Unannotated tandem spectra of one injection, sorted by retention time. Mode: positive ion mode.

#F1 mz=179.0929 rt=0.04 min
70.9420 63
84.9600 62
88.9524 38
98.9843 70
105.0336 999
106.0369 56
111.9684 440
129.9790 241
139.9631 100
139.9825 57
155.9749 210
156.9752 43
157.9739 148
174.9850 382

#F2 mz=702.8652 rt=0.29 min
90.9767 545
158.9642 495
226.9293 37
226.9517 999
227.9554 33
294.9387 43
362.9260 197

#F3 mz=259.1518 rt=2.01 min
57.0703 30
123.9605 22
172.9529 81
190.9545 34
194.9432 111
195.9691 23
217.9599 140
236.9477 36
248.9400 36
259.1516 999

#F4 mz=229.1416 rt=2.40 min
73.0356 46
81.0704 59
84.9597 128
100.1120 114
229.1412 999

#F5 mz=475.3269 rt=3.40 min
58.9610 61
72.8937 44
73.0649 46
93.0549 98
99.9872 52
132.0445 118
135.1018 81
250.1495 48
269.0919 62
293.7183 50
475.3261 999

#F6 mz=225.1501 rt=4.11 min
84.9598 374
90.9768 237
100.1121 446
102.9704 80
124.0872 66
125.0706 100
143.9969 210
160.9868 69
161.9697 76
162.0074 715
163.0025 202
180.0182 84
209.1658 145
225.1489 999

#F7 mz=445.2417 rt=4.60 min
59.0200 65
80.0872 60
91.0575 136
139.0548 76
213.9852 60
303.8450 64
399.2361 100
435.0886 66
445.2402 999

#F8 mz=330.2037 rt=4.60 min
67.8927 44
90.9770 54
98.9842 999
124.0870 706
125.0914 44
148.0864 71
165.1134 630
166.0978 91
174.9911 59
176.9887 61
207.1242 722
208.1269 57
254.7223 41
314.0841 66

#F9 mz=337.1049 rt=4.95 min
57.0705 31
59.0496 29
81.0698 35
87.0437 37
92.8582 35
93.9282 30
103.1264 37
299.0595 40
337.1049 999

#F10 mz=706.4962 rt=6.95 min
57.0704 138
327.0774 90
383.1408 258
384.1438 63
439.2035 492
440.2073 128
495.2661 999
496.2694 325
551.3287 400
552.3317 141
607.3914 296
608.3949 118
663.4534 175
664.4596 87

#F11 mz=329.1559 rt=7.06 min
60.0570 12
64.9779 25
90.8928 15
90.9768 179
124.0871 134
137.9181 17
148.0868 17
158.9639 22
165.1140 118
166.0976 20
207.1242 234
247.7359 14
283.1516 68
329.1572 999

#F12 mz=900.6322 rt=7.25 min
87.0441 107
91.0577 84
147.1201 330
214.9855 222
217.1980 91
229.0015 397
230.0029 99
254.9627 170
267.0896 97
268.9784 98
283.0847 102
433.2993 999
434.3006 401
579.3731 83

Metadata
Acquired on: Q Exactive
Study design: Metabolic profiling of a molecule named 94NPD1 related to kulomo, from the sea hare-like mollusc Philinopsis speciosa. The run set holds one sample together with blanks and a standard mix.
Method: C18 RP UHPLC, positive LC-MS/MS, Q Exactive
Run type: blank
Project: Kulomo-related molecule 94NPD1
